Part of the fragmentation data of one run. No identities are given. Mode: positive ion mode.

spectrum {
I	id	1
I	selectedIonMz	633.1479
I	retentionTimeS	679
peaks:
633.150 / 999
355.065 / 49
372.092 / 42
145.052 / 35
374.104 / 35
589.665 / 33
101.067 / 29
371.091 / 29
393.096 / 29
541.394 / 29
447.121 / 28
588.146 / 28
184.888 / 27
454.652 / 26
299.057 / 25
562.101 / 25
287.018 / 23
373.081 / 23
150.049 / 22
262.080 / 22
341.224 / 22
361.070 / 22
372.956 / 22
381.753 / 22
441.263 / 22
489.183 / 22
299.014 / 20
80.947 / 20
}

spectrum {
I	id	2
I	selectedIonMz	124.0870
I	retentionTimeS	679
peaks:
124.087 / 999
124.041 / 183
123.092 / 34
123.047 / 26
}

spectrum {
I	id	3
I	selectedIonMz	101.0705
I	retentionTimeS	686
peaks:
101.070 / 999
100.074 / 188
100.508 / 151
}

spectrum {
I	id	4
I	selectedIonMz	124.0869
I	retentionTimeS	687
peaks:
124.087 / 999
123.092 / 253
124.039 / 81
124.115 / 41
}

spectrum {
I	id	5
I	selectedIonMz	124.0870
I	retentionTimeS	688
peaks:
124.087 / 999
108.055 / 25
}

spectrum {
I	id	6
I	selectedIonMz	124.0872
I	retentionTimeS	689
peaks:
124.088 / 999
115.958 / 25
}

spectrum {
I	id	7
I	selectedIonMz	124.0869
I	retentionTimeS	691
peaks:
124.087 / 999
83.059 / 43
}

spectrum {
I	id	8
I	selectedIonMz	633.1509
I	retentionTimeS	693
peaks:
633.147 / 999
372.102 / 89
328.246 / 84
174.072 / 70
554.871 / 68
420.789 / 60
465.733 / 60
558.625 / 60
373.097 / 58
378.234 / 55
292.097 / 53
446.709 / 53
573.348 / 53
176.138 / 51
447.107 / 51
355.076 / 46
371.094 / 46
586.626 / 43
604.334 / 41
630.528 / 41
320.856 / 39
416.937 / 34
466.704 / 34
227.036 / 29
448.116 / 27
}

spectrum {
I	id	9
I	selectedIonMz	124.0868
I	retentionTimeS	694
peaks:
124.087 / 999
83.059 / 44
}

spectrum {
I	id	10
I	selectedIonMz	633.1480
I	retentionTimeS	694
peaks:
633.149 / 999
522.901 / 263
119.084 / 174
320.882 / 174
375.113 / 150
438.300 / 150
626.528 / 150
174.055 / 145
283.277 / 141
357.076 / 141
447.715 / 141
575.011 / 136
631.438 / 131
343.022 / 122
371.095 / 122
197.115 / 117
300.800 / 117
275.994 / 108
226.952 / 103
584.651 / 103
323.069 / 98
447.016 / 98
588.622 / 98
215.104 / 94
267.116 / 94
359.873 / 84
372.105 / 84
501.707 / 84
}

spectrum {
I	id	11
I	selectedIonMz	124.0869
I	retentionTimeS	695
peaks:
124.087 / 999
96.039 / 27
}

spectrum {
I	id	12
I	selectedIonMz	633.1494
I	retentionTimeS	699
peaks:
633.154 / 999
184.891 / 200
117.092 / 177
630.097 / 128
175.127 / 118
366.001 / 118
596.095 / 108
166.095 / 92
588.829 / 89
91.055 / 85
226.935 / 85
424.736 / 85
195.091 / 76
264.877 / 76
302.827 / 76
328.973 / 76
373.105 / 76
301.063 / 72
448.738 / 72
289.217 / 69
186.891 / 62
495.308 / 62
294.882 / 56
505.662 / 56
506.196 / 56
598.718 / 56
371.091 / 53
464.936 / 53
}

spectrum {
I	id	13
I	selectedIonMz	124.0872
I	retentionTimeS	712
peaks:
124.087 / 999
123.093 / 258
124.039 / 80
}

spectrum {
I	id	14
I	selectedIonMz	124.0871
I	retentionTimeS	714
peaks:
124.087 / 999
123.090 / 135
124.037 / 134
123.050 / 21
}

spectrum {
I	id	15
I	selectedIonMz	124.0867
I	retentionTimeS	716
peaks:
124.086 / 999
123.090 / 115
124.037 / 106
123.031 / 36
123.055 / 24
}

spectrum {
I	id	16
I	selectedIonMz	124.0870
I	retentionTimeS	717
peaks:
124.087 / 999
83.058 / 47
}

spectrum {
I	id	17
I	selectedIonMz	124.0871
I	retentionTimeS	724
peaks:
124.087 / 999
83.058 / 23
}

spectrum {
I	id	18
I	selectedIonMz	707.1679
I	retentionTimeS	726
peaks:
707.166 / 999
355.070 / 48
227.049 / 33
224.060 / 33
299.079 / 32
372.102 / 25
705.197 / 24
285.003 / 24
184.885 / 22
371.118 / 22
445.119 / 21
300.062 / 20
705.493 / 20
159.065 / 20
301.037 / 20
686.627 / 19
126.060 / 17
373.095 / 17
375.113 / 16
704.843 / 16
704.888 / 16
374.102 / 16
108.087 / 15
313.267 / 15
539.057 / 15
382.760 / 14
446.129 / 14
340.989 / 14
}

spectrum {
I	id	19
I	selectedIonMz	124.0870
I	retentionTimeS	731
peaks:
124.087 / 999
83.063 / 28
}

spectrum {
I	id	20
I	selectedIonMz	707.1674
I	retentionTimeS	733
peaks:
707.167 / 999
449.967 / 69
342.766 / 64
703.458 / 64
692.043 / 61
705.471 / 56
202.992 / 54
537.766 / 48
355.067 / 46
658.765 / 46
168.037 / 41
496.323 / 41
526.086 / 41
359.032 / 40
397.749 / 40
538.797 / 38
583.350 / 38
590.053 / 38
124.999 / 36
374.109 / 36
406.753 / 36
432.073 / 35
447.727 / 35
160.891 / 33
352.819 / 33
430.096 / 33
445.136 / 31
446.803 / 31
}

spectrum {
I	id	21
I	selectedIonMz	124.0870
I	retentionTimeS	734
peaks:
124.087 / 999
83.061 / 21
}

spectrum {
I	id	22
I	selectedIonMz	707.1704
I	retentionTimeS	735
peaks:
707.163 / 999
253.848 / 94
705.445 / 89
383.274 / 84
205.088 / 77
704.769 / 72
704.821 / 72
705.482 / 70
126.058 / 68
372.187 / 65
374.103 / 63
283.049 / 59
533.898 / 59
648.784 / 59
223.066 / 56
693.024 / 56
371.115 / 54
467.347 / 54
704.218 / 54
558.240 / 51
566.385 / 51
239.095 / 49
244.089 / 49
264.133 / 49
268.977 / 49
541.468 / 49
641.535 / 49
99.082 / 47
}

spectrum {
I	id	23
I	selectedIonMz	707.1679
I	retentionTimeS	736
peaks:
707.166 / 999
115.075 / 137
705.457 / 127
286.869 / 120
400.267 / 85
269.871 / 80
700.820 / 80
705.188 / 80
611.621 / 75
140.065 / 70
190.901 / 70
206.882 / 70
284.816 / 67
626.404 / 67
704.566 / 67
190.124 / 65
299.063 / 65
301.077 / 65
506.334 / 65
355.057 / 62
622.410 / 62
276.799 / 60
507.328 / 60
680.857 / 60
271.809 / 57
293.214 / 57
447.300 / 57
524.485 / 57
}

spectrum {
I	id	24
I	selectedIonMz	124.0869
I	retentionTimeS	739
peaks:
124.087 / 999
124.040 / 119
123.092 / 111
123.049 / 33
}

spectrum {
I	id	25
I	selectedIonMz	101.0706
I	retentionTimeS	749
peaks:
101.070 / 999
100.074 / 103
}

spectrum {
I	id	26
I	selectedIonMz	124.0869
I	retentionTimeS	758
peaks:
124.087 / 999
123.092 / 178
124.039 / 114
123.963 / 11
}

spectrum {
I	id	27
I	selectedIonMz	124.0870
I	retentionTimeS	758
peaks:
124.086 / 999
83.060 / 31
}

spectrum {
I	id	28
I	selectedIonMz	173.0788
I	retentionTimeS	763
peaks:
173.078 / 999
130.061 / 224
133.941 / 135
106.953 / 51
}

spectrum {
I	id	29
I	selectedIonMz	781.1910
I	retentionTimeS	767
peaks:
781.191 / 999
371.104 / 30
299.072 / 27
184.076 / 27
779.520 / 26
777.506 / 24
284.812 / 22
223.063 / 22
778.228 / 21
167.054 / 20
450.104 / 20
229.036 / 19
355.075 / 18
738.745 / 18
756.918 / 17
776.375 / 17
779.102 / 16
372.105 / 15
429.092 / 15
778.034 / 15
157.106 / 15
520.146 / 14
576.054 / 14
778.512 / 14
191.125 / 14
737.174 / 14
777.907 / 14
389.942 / 13
}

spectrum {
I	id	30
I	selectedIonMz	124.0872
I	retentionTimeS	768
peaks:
124.087 / 999
123.091 / 260
124.040 / 58
123.963 / 18
122.895 / 10
}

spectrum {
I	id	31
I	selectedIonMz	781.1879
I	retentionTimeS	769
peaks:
781.187 / 999
184.073 / 77
355.062 / 69
165.092 / 56
372.107 / 50
299.064 / 49
778.873 / 46
430.764 / 42
779.337 / 42
101.096 / 40
175.148 / 40
240.099 / 36
421.925 / 35
222.764 / 34
117.098 / 33
694.002 / 32
563.352 / 31
736.571 / 31
525.222 / 30
748.323 / 30
284.814 / 29
307.295 / 29
300.069 / 28
328.983 / 28
476.161 / 28
615.531 / 28
621.639 / 28
282.051 / 27
}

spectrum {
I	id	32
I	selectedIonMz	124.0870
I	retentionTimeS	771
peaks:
124.088 / 999
123.092 / 290
124.034 / 52
123.068 / 14
123.043 / 13
}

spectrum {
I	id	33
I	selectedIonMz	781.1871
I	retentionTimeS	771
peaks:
781.188 / 999
299.056 / 100
546.641 / 75
758.683 / 75
281.196 / 67
725.824 / 62
725.476 / 60
619.174 / 58
281.048 / 53
140.067 / 52
504.119 / 52
170.029 / 50
778.541 / 50
367.223 / 48
248.169 / 47
273.184 / 47
433.279 / 47
446.691 / 47
451.785 / 47
768.521 / 47
779.657 / 45
224.060 / 43
225.037 / 43
325.216 / 43
357.064 / 43
615.535 / 43
738.770 / 43
756.536 / 43
}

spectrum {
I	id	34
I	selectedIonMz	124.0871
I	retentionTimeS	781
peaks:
124.087 / 999
105.954 / 8
}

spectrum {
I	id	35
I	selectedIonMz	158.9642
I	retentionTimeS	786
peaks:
90.975 / 999
}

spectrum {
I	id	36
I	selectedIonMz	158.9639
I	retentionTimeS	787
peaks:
90.975 / 999
}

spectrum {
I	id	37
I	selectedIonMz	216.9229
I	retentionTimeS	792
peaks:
80.948 / 999
215.057 / 688
90.977 / 466
189.117 / 466
175.093 / 311
}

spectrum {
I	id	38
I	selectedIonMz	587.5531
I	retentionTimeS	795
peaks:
587.549 / 999
584.955 / 40
80.947 / 35
567.143 / 34
289.229 / 32
459.699 / 32
509.312 / 32
172.916 / 30
139.112 / 29
191.022 / 29
319.982 / 29
379.281 / 29
554.887 / 29
389.245 / 27
398.828 / 27
421.345 / 27
543.412 / 27
394.030 / 26
106.947 / 25
303.812 / 23
564.731 / 22
248.861 / 21
417.780 / 21
260.118 / 19
285.814 / 19
353.797 / 19
422.204 / 18
585.516 / 18
}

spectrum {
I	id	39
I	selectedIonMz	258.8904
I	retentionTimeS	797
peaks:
90.977 / 999
257.168 / 100
205.143 / 92
176.080 / 88
192.033 / 77
240.962 / 77
257.069 / 42
}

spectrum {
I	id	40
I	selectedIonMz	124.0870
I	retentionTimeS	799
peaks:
124.087 / 999
106.074 / 20
}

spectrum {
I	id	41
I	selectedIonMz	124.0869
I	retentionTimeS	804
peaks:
124.086 / 999
123.091 / 166
124.040 / 58
124.054 / 35
123.052 / 15
}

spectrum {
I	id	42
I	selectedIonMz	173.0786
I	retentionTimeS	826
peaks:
173.077 / 999
128.109 / 107
}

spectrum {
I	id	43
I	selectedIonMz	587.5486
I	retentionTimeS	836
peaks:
587.549 / 999
226.950 / 79
184.889 / 63
169.853 / 55
352.890 / 46
416.760 / 43
501.082 / 40
539.028 / 39
216.909 / 37
433.222 / 37
454.977 / 37
337.011 / 35
420.922 / 35
313.098 / 34
474.927 / 34
80.943 / 32
190.049 / 31
218.913 / 29
571.296 / 29
271.977 / 28
312.009 / 28
452.157 / 28
585.319 / 28
82.944 / 26
447.905 / 26
185.884 / 25
518.973 / 25
519.227 / 25
}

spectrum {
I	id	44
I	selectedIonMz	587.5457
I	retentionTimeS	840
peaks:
587.549 / 999
121.064 / 63
284.901 / 60
456.854 / 52
427.199 / 46
397.227 / 41
200.949 / 39
184.886 / 35
348.981 / 35
585.911 / 35
182.984 / 32
416.874 / 32
419.954 / 32
185.886 / 31
362.921 / 31
517.014 / 29
336.033 / 27
585.317 / 27
300.302 / 25
252.880 / 24
336.077 / 24
403.957 / 24
312.983 / 22
318.902 / 20
383.811 / 17
}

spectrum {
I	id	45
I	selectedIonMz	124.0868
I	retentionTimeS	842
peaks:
124.088 / 999
83.059 / 32
}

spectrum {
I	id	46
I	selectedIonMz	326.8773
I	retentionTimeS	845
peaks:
90.975 / 999
158.965 / 525
190.901 / 121
91.981 / 109
261.897 / 103
245.886 / 97
243.893 / 91
283.143 / 91
215.888 / 85
232.909 / 85
190.966 / 73
325.214 / 73
226.135 / 67
325.266 / 61
175.958 / 58
279.918 / 55
284.910 / 55
287.919 / 55
288.960 / 46
}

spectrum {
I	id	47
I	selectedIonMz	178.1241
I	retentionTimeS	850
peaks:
178.126 / 999
119.049 / 309
153.940 / 141
120.053 / 99
136.085 / 84
104.051 / 53
}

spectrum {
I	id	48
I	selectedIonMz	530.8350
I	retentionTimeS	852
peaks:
226.951 / 999
90.977 / 275
270.972 / 166
362.927 / 145
294.944 / 134
400.213 / 134
347.970 / 123
528.287 / 116
310.977 / 109
255.980 / 101
461.054 / 101
298.964 / 94
177.102 / 80
226.853 / 76
379.802 / 76
194.024 / 72
299.126 / 72
418.895 / 72
507.806 / 72
315.937 / 69
399.193 / 65
462.198 / 65
226.919 / 62
466.238 / 54
315.966 / 51
463.173 / 43
228.950 / 40
489.075 / 40
}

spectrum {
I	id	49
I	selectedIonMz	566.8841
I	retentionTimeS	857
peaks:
226.949 / 999
430.914 / 628
158.966 / 485
362.931 / 430
90.972 / 302
294.941 / 237
309.342 / 183
230.990 / 153
167.002 / 148
227.954 / 129
292.933 / 119
310.315 / 119
184.883 / 114
283.998 / 114
327.335 / 114
432.918 / 114
298.022 / 109
327.005 / 109
498.883 / 109
399.898 / 104
530.999 / 104
298.356 / 99
298.966 / 99
382.810 / 99
188.978 / 94
267.065 / 94
498.916 / 94
519.035 / 94
}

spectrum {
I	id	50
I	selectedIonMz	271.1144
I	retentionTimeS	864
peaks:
271.114 / 999
234.033 / 176
134.988 / 171
204.057 / 137
83.087 / 132
135.010 / 118
136.003 / 118
269.153 / 113
}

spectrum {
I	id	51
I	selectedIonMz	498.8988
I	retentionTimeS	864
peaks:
226.951 / 999
362.924 / 388
158.963 / 314
90.977 / 190
430.900 / 97
227.953 / 82
158.902 / 77
140.071 / 71
321.194 / 65
496.376 / 52
128.954 / 50
451.258 / 50
229.064 / 49
294.907 / 47
375.027 / 47
162.999 / 45
399.255 / 45
228.958 / 43
294.944 / 43
321.237 / 43
382.996 / 43
434.960 / 43
495.569 / 43
496.269 / 43
496.321 / 43
132.007 / 41
296.116 / 41
386.994 / 41
}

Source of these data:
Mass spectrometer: maXis
This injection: run type: blank
Dataset: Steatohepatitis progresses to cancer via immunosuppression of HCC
